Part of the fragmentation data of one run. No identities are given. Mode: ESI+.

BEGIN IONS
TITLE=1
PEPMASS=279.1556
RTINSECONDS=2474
148.9827 22
155.1800 2
167.0005 22
170.2030 2
183.1257 2
205.1191 100
205.9544 2
207.2396 3
218.1678 4
219.2512 3
221.2191 8
234.2205 2
235.0974 3
237.0378 2
243.2914 7
247.2059 4
251.2136 14
261.2509 46
END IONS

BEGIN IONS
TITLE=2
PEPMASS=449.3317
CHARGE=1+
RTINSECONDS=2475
154.8785 6
203.1159 8
255.1234 6
290.1483 6
348.8266 8
349.8206 7
357.3704 6
361.3121 6
371.1240 7
375.4007 9
390.2442 9
391.7481 11
393.1501 100
404.9124 6
407.1231 8
431.3393 97
432.1520 16
441.0528 16
END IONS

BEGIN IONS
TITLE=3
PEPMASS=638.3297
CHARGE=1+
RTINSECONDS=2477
199.0634 4
401.2776 5
409.3406 4
414.0136 4
425.4519 5
465.2895 5
519.0513 6
523.3657 4
527.3817 5
553.8312 7
568.0294 7
579.4937 13
582.3705 29
583.2399 100
597.6727 4
607.3517 4
621.2499 40
622.4283 57
END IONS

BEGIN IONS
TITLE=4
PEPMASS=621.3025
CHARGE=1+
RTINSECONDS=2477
147.1148 3
159.0781 4
193.0381 2
213.1605 3
215.1399 10
223.0484 11
241.1917 2
243.1708 4
271.2017 20
279.1106 18
335.1725 12
377.0864 4
397.0541 3
433.1480 25
453.1164 13
509.1776 29
565.2400 5
621.3011 100
END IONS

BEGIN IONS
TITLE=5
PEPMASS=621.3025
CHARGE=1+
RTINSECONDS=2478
159.0805 1
213.0523 1
215.0643 3
222.9991 1
241.1410 6
243.1214 2
271.1645 14
279.0702 5
335.1385 17
377.0533 2
433.1712 12
453.0966 4
509.1819 36
565.2083 100
565.8758 3
604.4221 1
621.2962 44
END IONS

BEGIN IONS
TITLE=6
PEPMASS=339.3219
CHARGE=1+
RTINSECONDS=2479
95.0844 100
97.1000 60
109.0999 83
111.1155 37
121.0994 3
123.1153 51
125.1308 8
135.1152 5
137.1306 27
149.1303 3
151.1460 11
165.1616 6
179.1766 4
193.1923 4
247.2389 3
249.2541 14
265.2478 3
267.2647 50
END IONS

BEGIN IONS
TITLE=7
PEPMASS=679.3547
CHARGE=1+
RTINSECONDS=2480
184.0924 17
292.1039 9
309.3830 8
422.3031 7
441.1055 6
491.5117 8
494.3867 7
535.4158 8
561.1634 13
563.6584 5
594.0508 7
595.1833 6
619.2837 18
623.3943 17
635.3579 12
643.4973 8
661.4592 55
662.5551 100
END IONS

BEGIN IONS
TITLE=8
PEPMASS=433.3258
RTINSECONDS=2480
98.9830 100
149.0219 1
208.9501 20
210.9469 28
212.9441 3
320.9153 4
322.9116 3
END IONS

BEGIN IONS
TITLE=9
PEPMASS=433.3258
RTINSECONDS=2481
99.0487 2
127.1358 5
141.1095 5
208.9309 9
210.9290 9
212.9807 2
275.2570 5
289.1777 5
293.2456 8
307.2275 7
318.9464 13
320.9051 100
321.9341 4
322.9443 75
324.0222 1
377.1866 3
415.3077 3
416.2383 3
END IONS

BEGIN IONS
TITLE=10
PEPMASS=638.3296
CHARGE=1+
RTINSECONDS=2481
147.1148 13
182.7895 4
239.0421 9
247.7875 3
256.0750 3
283.2589 9
311.2909 8
337.0186 46
338.0226 20
393.0797 39
394.0843 34
428.0657 3
469.1114 13
470.1135 15
525.1720 23
526.1745 70
581.2350 13
582.2371 100
END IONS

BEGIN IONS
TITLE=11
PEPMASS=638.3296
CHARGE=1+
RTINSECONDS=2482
311.3709 2
314.1054 1
352.8964 1
468.3998 1
473.9363 1
526.3012 3
551.4641 1
553.2664 2
562.9348 2
580.3879 2
581.2494 13
582.2591 100
583.3008 3
594.6334 2
602.7859 2
620.7907 11
621.4799 33
629.4190 3
END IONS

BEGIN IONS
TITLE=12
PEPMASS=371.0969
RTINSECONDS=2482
111.0426 4
116.9665 14
118.9820 2
129.0527 3
149.0432 2
159.0132 2
192.8944 2
195.0332 100
266.9955 10
268.9462 7
281.0468 2
285.0058 59
299.0562 2
310.9924 9
329.0026 11
353.0416 3
355.0651 75
361.9570 2
END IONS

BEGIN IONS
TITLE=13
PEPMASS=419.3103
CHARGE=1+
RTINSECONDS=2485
127.0899 33
148.9818 14
261.1745 3
273.9401 2
275.1304 100
289.2199 2
293.1606 15
401.3344 3
402.3195 2
END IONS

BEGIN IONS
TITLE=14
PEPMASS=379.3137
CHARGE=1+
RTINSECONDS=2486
164.0032 5
179.2036 6
185.1544 8
217.2120 5
231.0977 6
239.1292 4
249.0766 5
269.3308 6
291.2631 8
301.3181 8
316.2688 5
319.1089 15
321.1835 10
333.2611 11
335.2385 10
361.2676 100
362.1740 25
370.8197 8
END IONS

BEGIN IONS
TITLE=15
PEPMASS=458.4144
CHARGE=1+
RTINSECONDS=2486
95.0844 1
98.0952 1
116.1055 1
134.1158 1
156.1362 6
174.1465 34
325.3059 100
440.4043 5
458.4142 92
END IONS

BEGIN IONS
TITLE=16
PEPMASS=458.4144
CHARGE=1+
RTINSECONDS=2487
156.1608 1
174.0849 10
325.2971 100
326.3725 2
440.3575 7
441.3942 6
END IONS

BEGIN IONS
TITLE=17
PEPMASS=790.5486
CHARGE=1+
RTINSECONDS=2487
97.0865 3
133.0838 5
146.9795 4
164.9966 3
184.0705 100
185.0743 7
198.9713 16
206.9638 4
269.0857 3
349.3938 3
467.7169 3
506.7876 3
530.7002 3
614.3652 4
649.4954 5
651.9130 3
END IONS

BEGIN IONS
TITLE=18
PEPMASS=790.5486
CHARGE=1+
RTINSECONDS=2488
184.0898 7
314.3099 3
430.2134 5
435.2848 35
463.2962 11
487.3618 4
506.2094 4
550.4691 3
591.4978 12
605.6120 100
618.6218 4
649.7336 9
678.6567 4
692.5228 4
731.6382 11
747.6504 7
748.4537 4
772.6099 11
END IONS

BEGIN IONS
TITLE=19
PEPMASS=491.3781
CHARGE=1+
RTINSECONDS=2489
318.9698 7
371.1385 12
376.2175 9
405.2822 8
406.1620 9
407.0298 11
431.1974 31
432.0352 8
433.0615 8
447.2656 12
448.1959 11
453.1999 8
455.6727 8
464.9592 9
468.2343 7
473.3304 100
474.1949 50
480.2932 9
END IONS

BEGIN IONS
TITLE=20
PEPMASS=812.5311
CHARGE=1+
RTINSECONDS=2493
207.9222 100
454.2706 6
528.4147 8
559.4095 10
593.3987 7
594.4006 17
605.7017 96
627.6411 43
629.4976 8
645.4844 10
714.6492 58
725.5387 96
727.1235 8
753.6764 14
756.4108 50
759.0702 6
784.4937 6
794.8271 11
END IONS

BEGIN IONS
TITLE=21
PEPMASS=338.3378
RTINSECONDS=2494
135.0172 2
170.1620 3
184.1982 3
193.1590 2
212.2269 4
236.0974 3
240.2716 7
254.2465 8
268.2940 4
275.0247 2
278.0702 4
280.2037 2
282.3375 4
296.2566 4
303.3442 64
320.2778 12
321.2806 100
322.2186 3
END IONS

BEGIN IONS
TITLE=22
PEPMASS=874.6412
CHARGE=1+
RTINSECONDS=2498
184.1112 3
321.9380 4
590.2957 7
592.1468 3
678.6875 4
689.5990 100
754.7415 8
785.4672 7
787.5210 18
788.6324 6
792.6171 4
813.9935 4
815.6290 12
816.6354 6
827.9438 6
829.9465 3
856.6311 11
857.5452 10
END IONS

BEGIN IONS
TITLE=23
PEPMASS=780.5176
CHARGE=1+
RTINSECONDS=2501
91.9097 3
98.0848 3
116.9902 3
118.0920 3
146.9795 17
184.0705 100
291.0258 3
301.0808 3
405.2318 3
549.6687 4
575.4901 6
597.4772 25
720.3878 6
721.4656 14
762.0953 4
END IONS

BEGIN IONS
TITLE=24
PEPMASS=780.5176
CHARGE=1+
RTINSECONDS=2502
392.4245 7
498.2984 6
562.2631 23
597.6300 26
639.7545 6
652.1986 6
656.5100 5
695.6414 13
720.4177 29
721.4841 100
722.1262 16
724.4380 10
727.3333 5
737.5792 22
752.5100 7
762.5961 8
763.4832 20
769.0972 7
END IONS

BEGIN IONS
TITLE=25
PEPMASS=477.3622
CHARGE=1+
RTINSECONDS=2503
181.0908 6
275.1583 7
285.0957 7
331.2543 8
374.3771 11
377.8368 8
389.9524 6
391.9360 11
417.0504 6
419.1998 7
421.3240 10
433.3273 12
435.2695 21
448.7364 6
449.4218 6
459.4191 54
460.3430 100
468.9213 9
END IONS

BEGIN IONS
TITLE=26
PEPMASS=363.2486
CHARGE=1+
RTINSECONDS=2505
95.0842 8
109.0999 15
123.1148 9
133.0847 10
147.1139 8
149.0211 100
168.1210 7
231.9184 12
236.8974 7
251.0432 65
253.8763 6
307.1061 18
315.9898 6
322.8492 37
END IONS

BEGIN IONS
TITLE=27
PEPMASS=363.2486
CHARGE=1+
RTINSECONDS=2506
99.1137 25
133.0973 2
149.0348 16
177.1824 2
241.2530 2
247.0896 100
251.1667 2
265.1088 13
280.9413 2
303.0725 4
304.9944 2
307.1627 4
318.2205 2
321.2278 2
328.1943 2
333.3371 2
345.2461 27
346.2418 4
END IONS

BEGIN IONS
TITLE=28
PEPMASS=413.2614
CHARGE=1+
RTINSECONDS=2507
129.0422 22
195.1026 9
255.1705 38
269.2489 70
273.1653 30
287.0942 18
301.1942 67
306.1874 9
313.2364 16
328.0187 14
347.3640 9
350.1577 8
353.1530 21
355.0028 11
357.2205 8
369.3845 10
395.3672 100
396.2823 28
END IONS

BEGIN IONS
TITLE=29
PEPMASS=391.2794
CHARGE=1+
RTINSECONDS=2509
113.0907 29
148.9794 85
166.9815 21
251.0664 2
261.1516 25
279.1301 100
373.4243 3
END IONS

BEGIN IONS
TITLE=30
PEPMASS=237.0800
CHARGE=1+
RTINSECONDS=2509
116.9665 81
134.9767 10
152.9870 3
195.0332 100
227.9220 2
237.0799 7
END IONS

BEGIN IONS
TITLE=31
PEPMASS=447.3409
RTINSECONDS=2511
141.0274 59
289.0531 78
307.1882 46
310.1577 7
321.2574 10
366.9946 10
383.2039 8
387.1525 16
389.0916 16
391.1630 22
398.8611 13
403.0650 17
406.1057 7
409.6633 8
411.3282 10
429.2292 100
430.2155 12
431.1017 35
END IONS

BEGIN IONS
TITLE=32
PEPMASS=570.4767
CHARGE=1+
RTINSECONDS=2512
311.3702 12
371.3195 44
396.3046 7
454.2557 11
483.3522 6
485.1358 9
509.4577 8
511.7966 8
512.4194 9
514.3788 8
524.3142 7
527.3795 20
534.7000 8
535.5263 8
552.5461 60
553.4797 100
554.4163 7
562.1739 39
END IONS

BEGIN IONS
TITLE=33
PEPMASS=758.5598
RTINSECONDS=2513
184.0559 32
221.0927 2
281.0953 17
282.1024 2
355.0151 3
415.0566 2
429.0592 11
503.1115 19
504.2229 5
573.5903 2
617.6970 6
672.7560 3
698.6212 2
699.5057 12
700.5735 3
740.6182 100
741.4855 8
742.4044 2
END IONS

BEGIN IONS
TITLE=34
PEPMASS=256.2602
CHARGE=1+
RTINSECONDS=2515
80.9411 3
121.1023 4
155.0030 4
172.1363 5
180.2268 3
186.1688 5
196.1322 15
197.0309 10
199.2338 5
212.0922 5
212.9689 6
214.9742 12
221.0497 11
224.9482 5
228.1817 5
236.0195 5
238.1873 100
239.1281 70
END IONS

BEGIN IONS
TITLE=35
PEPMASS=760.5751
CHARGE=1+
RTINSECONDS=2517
183.9752 100
281.0013 6
283.0988 4
431.0913 4
496.4412 3
503.1004 2
504.3446 5
505.1827 4
522.5109 5
547.3827 3
575.6135 4
619.5399 12
675.2607 3
701.7990 2
741.5024 2
742.6343 40
743.6697 7
751.8223 2
END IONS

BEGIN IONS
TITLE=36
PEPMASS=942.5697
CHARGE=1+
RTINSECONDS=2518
585.9738 14
739.5542 17
780.6687 16
793.6339 16
810.5948 25
820.7360 23
822.8374 15
824.0479 13
824.7263 23
855.6702 25
857.5089 100
897.8444 14
905.9388 16
915.7784 27
921.0912 26
924.3364 31
925.5945 26
933.9370 13
END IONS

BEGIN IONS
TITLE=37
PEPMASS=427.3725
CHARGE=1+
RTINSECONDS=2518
94.0395 2
94.0559 2
95.0847 3
101.0583 54
107.9636 2
111.0425 100
129.0528 58
147.0627 6
157.9646 2
164.9204 2
165.0885 7
203.1048 3
237.7359 2
269.2072 3
277.9924 2
411.3038 2
END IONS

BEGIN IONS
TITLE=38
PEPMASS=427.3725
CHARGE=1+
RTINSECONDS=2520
111.0575 4
129.0058 13
141.1588 3
165.1046 1
269.1901 100
287.2556 26
315.2921 3
334.0835 1
343.1371 1
367.2750 2
409.4073 5
410.4058 4
END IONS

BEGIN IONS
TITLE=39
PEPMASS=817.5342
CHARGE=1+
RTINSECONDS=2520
112.9476 5
184.0703 100
185.0744 15
194.9996 26
196.9089 5
297.7894 5
342.6897 5
365.1510 6
472.5305 4
477.4586 5
505.2225 11
579.0839 5
596.6862 6
642.5042 6
793.2037 4
793.2872 4
END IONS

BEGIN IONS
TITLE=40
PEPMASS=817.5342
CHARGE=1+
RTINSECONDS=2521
184.1081 13
282.2501 14
381.4064 24
433.4119 28
505.4761 37
523.2144 20
542.7144 13
557.6082 19
623.6327 37
632.8329 54
645.5634 100
732.4169 33
756.8418 22
758.6051 27
781.3872 13
799.6660 59
800.7084 32
809.3353 17
END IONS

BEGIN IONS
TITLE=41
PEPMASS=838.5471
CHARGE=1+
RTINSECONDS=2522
402.3848 18
588.4261 16
620.4901 50
653.5595 100
655.3457 16
737.7664 18
740.5964 10
751.4812 17
758.6967 28
764.4055 11
778.5365 11
779.7495 59
780.6089 11
782.6023 59
795.0547 20
806.5823 21
815.9607 13
820.8055 44
END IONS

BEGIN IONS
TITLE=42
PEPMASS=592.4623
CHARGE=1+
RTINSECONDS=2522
104.1057 100
124.9982 4
184.0706 21
574.4503 1
592.4607 27
END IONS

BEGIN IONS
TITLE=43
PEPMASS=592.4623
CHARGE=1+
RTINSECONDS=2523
438.4871 10
505.0050 10
505.9396 11
507.0002 12
508.0939 11
515.4472 18
529.1196 10
532.3582 20
533.0493 12
533.6982 15
534.4427 17
547.7302 11
549.4142 10
574.4503 70
575.3596 100
576.4078 16
583.7717 25
584.4651 24
END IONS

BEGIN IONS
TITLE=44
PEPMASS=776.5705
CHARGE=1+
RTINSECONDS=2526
184.0124 100
184.9294 3
392.1955 2
491.0373 1
493.9932 1
498.7710 2
512.5139 2
540.4951 1
591.6372 12
604.0258 1
678.5253 1
689.5928 1
697.7495 1
716.7875 1
717.7589 1
733.7087 2
758.6390 47
759.7377 3
END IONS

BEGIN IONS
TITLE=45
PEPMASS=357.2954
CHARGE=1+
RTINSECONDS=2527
109.0995 2
115.0375 33
128.9518 2
209.9097 1
227.9223 16
237.9178 5
265.9357 2
267.9639 30
276.8122 3
279.9534 3
287.0029 5
296.2848 2
298.8405 3
316.8539 100
317.8589 4
326.8488 21
339.2299 2
339.2617 2
END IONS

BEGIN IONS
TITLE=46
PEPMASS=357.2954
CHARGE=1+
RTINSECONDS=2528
113.1275 15
114.9996 51
132.9525 25
177.1355 2
227.1729 18
237.2526 2
244.2121 2
245.1325 100
245.9669 4
247.0158 2
283.3018 6
297.2362 2
299.1038 2
322.4022 3
328.9383 3
339.3046 32
340.1329 9
348.9152 2
END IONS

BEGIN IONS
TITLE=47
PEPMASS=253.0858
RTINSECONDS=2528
95.0844 7
98.9826 5
108.9251 41
109.0992 6
116.9663 35
126.9351 11
132.9610 13
137.1306 6
150.9536 14
168.9814 100
192.9998 18
195.0331 31
211.0261 10
217.1917 7
229.9200 51
235.1643 5
235.2005 8
239.9159 15
END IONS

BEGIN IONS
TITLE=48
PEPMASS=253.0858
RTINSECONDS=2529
59.0686 20
107.0604 2
125.1227 3
151.0845 5
169.0704 3
174.9963 5
177.0109 6
179.0971 5
193.0317 29
194.9517 100
197.2466 2
207.1490 12
210.9334 68
217.1891 8
221.1831 3
225.1650 7
235.1506 82
236.1397 8
END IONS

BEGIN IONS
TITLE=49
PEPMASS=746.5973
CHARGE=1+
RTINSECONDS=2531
183.9911 100
195.0347 2
364.2275 4
383.2590 2
408.2245 2
463.3149 3
547.3392 6
561.5087 3
605.6108 13
631.7431 1
649.6351 2
686.6075 2
688.6333 1
703.5679 2
710.3574 4
714.6973 2
728.3811 9
729.3759 9
END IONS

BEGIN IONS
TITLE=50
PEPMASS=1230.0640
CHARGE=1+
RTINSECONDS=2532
575.3693 39
647.1881 61
675.2448 39
722.4486 67
792.7983 40
1066.6888 22
1070.4553 46
1126.6492 51
1143.5587 28
1146.0052 46
1148.0596 33
1149.4492 31
1169.6976 30
1173.7810 52
1176.8641 28
1179.9823 46
1198.5769 68
1212.2495 100
END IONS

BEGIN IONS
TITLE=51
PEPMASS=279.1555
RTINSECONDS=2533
95.0839 13
109.0998 10
121.0993 11
123.1151 8
135.1147 15
149.0211 100
201.0429 13
223.0483 10
261.1760 10
261.2166 22
END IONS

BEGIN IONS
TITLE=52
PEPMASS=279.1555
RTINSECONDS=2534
144.9886 1
149.0780 18
167.0321 10
181.2218 3
192.0676 1
195.2432 1
205.0268 100
207.1961 3
219.1115 3
221.1733 6
223.2312 6
225.1807 1
233.1913 2
237.1874 4
243.2625 2
251.2282 5
261.2137 29
262.1304 5
END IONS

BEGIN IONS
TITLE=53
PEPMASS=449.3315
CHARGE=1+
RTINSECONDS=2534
95.0830 15
109.0744 22
116.8760 15
151.8690 14
174.0164 15
224.9256 15
271.9373 15
303.1785 16
317.2661 18
320.8470 22
358.8946 31
360.8929 29
361.7065 15
389.1694 16
393.0768 23
409.7804 100
431.4283 25
END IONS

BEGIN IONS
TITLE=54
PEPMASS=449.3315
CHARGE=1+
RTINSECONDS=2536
191.2099 5
235.2497 6
243.1109 7
285.0796 7
290.1604 5
299.2403 9
329.3971 11
364.8421 7
374.1985 8
375.3640 8
389.1101 13
391.1057 6
393.2394 100
405.2389 5
407.1360 7
431.3817 69
432.2718 28
433.1956 9
END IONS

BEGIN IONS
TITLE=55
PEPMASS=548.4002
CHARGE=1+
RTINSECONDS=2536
95.0844 2
133.0845 1
142.0245 2
155.0081 6
173.0184 1
376.3883 100
394.3984 53
474.3632 14
530.3889 24
548.3985 24
END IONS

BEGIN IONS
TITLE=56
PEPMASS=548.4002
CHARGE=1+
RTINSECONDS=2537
173.0022 1
376.4039 4
395.4709 2
474.4165 2
505.5116 3
530.4326 100
531.4041 11
539.8917 4
END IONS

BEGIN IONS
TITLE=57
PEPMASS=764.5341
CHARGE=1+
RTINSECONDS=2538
183.0818 8
183.9949 12
339.3673 9
457.2535 7
579.3999 43
623.6193 100
666.5634 11
682.3844 7
691.8206 8
703.5676 8
704.7963 14
705.4932 13
721.2572 27
729.0809 8
746.4543 71
747.5801 32
748.4427 8
764.5396 59
END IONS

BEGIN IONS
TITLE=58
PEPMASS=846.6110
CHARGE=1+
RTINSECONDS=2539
507.3113 20
508.3205 9
521.7491 10
564.3784 8
604.6907 8
659.6134 12
661.6385 100
662.9520 10
704.5994 9
748.6396 14
759.6316 12
761.7061 15
773.6309 8
786.2708 16
787.5686 33
790.5580 10
828.6238 19
829.6115 7
END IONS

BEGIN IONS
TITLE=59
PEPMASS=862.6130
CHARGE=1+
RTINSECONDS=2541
285.1988 10
509.4310 9
538.2775 14
592.0554 8
644.8250 20
655.8567 23
677.6481 32
696.1501 15
764.7639 8
774.5461 7
775.5602 100
786.6277 12
802.3988 22
817.7036 8
822.4326 15
826.4825 7
844.3639 62
845.3962 25
END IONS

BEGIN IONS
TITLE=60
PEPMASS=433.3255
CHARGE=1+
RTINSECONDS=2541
98.9828 100
143.8886 2
149.0210 39
156.0435 2
208.9500 10
210.9465 18
229.1158 2
244.9937 5
311.6727 2
324.6519 2
332.6594 2
END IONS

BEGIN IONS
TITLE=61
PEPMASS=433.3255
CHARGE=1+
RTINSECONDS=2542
99.1210 10
127.0412 43
141.0735 47
149.0022 4
208.9545 6
210.9437 13
275.0714 62
289.1240 49
293.1304 33
307.1506 25
318.8839 14
320.8742 100
322.0130 4
322.9187 74
323.9204 3
377.1347 4
415.4166 6
416.6630 3
END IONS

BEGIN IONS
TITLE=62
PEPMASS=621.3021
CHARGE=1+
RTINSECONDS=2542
147.1147 3
159.0781 4
193.0383 2
213.1605 4
215.1398 9
223.0484 12
241.1913 2
243.1710 3
271.2017 20
279.1105 17
335.1724 12
377.0863 4
397.0544 2
433.1480 26
453.1164 12
509.1776 28
565.2403 4
621.3009 100
END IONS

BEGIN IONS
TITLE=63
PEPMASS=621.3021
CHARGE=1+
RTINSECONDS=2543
159.0693 2
215.1616 4
223.0191 2
241.1525 8
271.1273 15
279.0593 7
335.1213 17
351.3111 1
377.2039 2
433.1214 11
453.1311 4
509.2768 40
557.4466 1
565.2657 100
565.8951 4
603.4330 2
604.4337 2
END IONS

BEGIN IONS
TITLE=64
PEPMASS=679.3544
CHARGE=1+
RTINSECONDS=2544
184.0525 13
218.7446 7
309.3427 11
489.2045 8
535.5208 11
538.5140 7
591.0386 9
593.7889 11
594.5363 7
615.8428 10
619.2001 20
620.8290 11
621.5464 15
636.7318 12
653.4513 9
660.9582 33
661.5740 46
662.5402 100
END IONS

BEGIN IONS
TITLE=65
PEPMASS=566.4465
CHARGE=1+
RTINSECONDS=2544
104.1056 100
124.9982 3
184.0704 17
505.2954 2
566.4460 40
END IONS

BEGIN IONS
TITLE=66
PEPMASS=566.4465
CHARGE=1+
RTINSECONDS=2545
139.0121 9
272.2439 9
335.1061 9
372.1234 17
429.4099 12
437.2608 9
489.4854 18
505.3803 43
506.3430 22
507.2409 28
508.4993 27
509.3798 9
510.3063 47
524.3478 12
531.2887 10
548.4108 100
549.3665 73
558.2671 13
END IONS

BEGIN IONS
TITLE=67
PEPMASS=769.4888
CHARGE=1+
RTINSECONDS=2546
95.0845 6
97.0999 6
109.0996 5
120.9644 63
121.0999 6
135.1150 8
149.1299 5
184.0704 47
194.9998 13
311.2537 100
313.2687 11
333.2366 6
337.2688 10
339.2844 88
431.2101 20
459.2413 14
465.2278 9
485.2000 5
END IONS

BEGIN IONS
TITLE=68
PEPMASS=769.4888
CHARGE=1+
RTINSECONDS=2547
184.0721 5
311.3549 6
333.2823 2
339.3125 4
359.2632 2
361.3965 2
413.2993 2
431.2219 99
432.2416 1
433.3293 7
441.2720 2
457.2230 14
459.2294 100
709.5669 2
710.6117 16
726.5269 2
751.5686 16
752.4199 3
END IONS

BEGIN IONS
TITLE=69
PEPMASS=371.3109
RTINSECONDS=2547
101.0583 2
111.0425 5
116.9664 14
118.9822 2
129.0528 6
147.0634 1
159.0127 2
161.0285 2
192.8947 2
195.0331 100
252.9518 1
268.9458 8
285.0053 1
294.9981 2
310.9922 9
329.0025 10
353.0395 4
355.0655 2
END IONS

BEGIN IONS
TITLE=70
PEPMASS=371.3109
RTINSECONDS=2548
111.0797 3
128.9706 23
146.9584 20
194.9635 7
241.0808 31
255.1956 1
259.1491 100
268.2420 2
269.0524 1
283.1944 1
294.9637 3
311.0709 4
328.9622 30
330.0397 2
335.2828 1
353.1378 13
354.9431 29
362.2070 1
END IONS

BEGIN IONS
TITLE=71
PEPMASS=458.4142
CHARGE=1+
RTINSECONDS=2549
98.0952 3
116.1054 3
156.1361 16
174.1463 100
192.1567 2
325.3057 56
440.4035 5
458.4139 95
END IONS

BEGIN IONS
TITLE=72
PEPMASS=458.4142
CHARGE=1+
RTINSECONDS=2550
156.0638 6
174.0861 50
325.2915 100
440.4095 12
441.3959 4
458.4160 80
END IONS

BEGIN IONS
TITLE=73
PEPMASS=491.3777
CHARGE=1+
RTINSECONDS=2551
270.2943 9
349.3660 9
350.9506 6
358.2059 6
369.7454 6
373.3363 7
392.3854 6
431.2105 17
433.2405 13
434.2304 7
446.3454 10
447.2621 7
449.0399 21
455.2449 17
459.3457 6
473.3663 100
474.2840 21
483.4155 14
END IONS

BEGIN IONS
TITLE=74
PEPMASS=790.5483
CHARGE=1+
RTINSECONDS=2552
184.1108 10
270.2072 4
339.3744 3
409.3154 2
435.1347 27
463.2874 21
481.2392 5
534.4312 2
587.4521 3
591.2784 16
598.6407 4
605.7129 100
650.0641 4
708.7942 3
731.6851 13
747.6310 3
772.7050 15
773.6078 8
END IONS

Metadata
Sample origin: Homo sapiens
MS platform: LTQ Orbitrap Velos
Study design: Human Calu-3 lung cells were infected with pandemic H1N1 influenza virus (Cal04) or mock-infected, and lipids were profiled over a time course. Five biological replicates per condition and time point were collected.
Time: 48 h
Method: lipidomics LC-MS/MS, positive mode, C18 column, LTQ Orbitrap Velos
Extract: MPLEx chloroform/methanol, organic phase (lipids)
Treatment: pandemic H1N1 influenza virus (Cal04)
Strain: Calu-3
Material: cultured lung cells, lipid extract
Study: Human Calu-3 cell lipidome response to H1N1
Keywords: omics, lipidomics, H7N9
Repository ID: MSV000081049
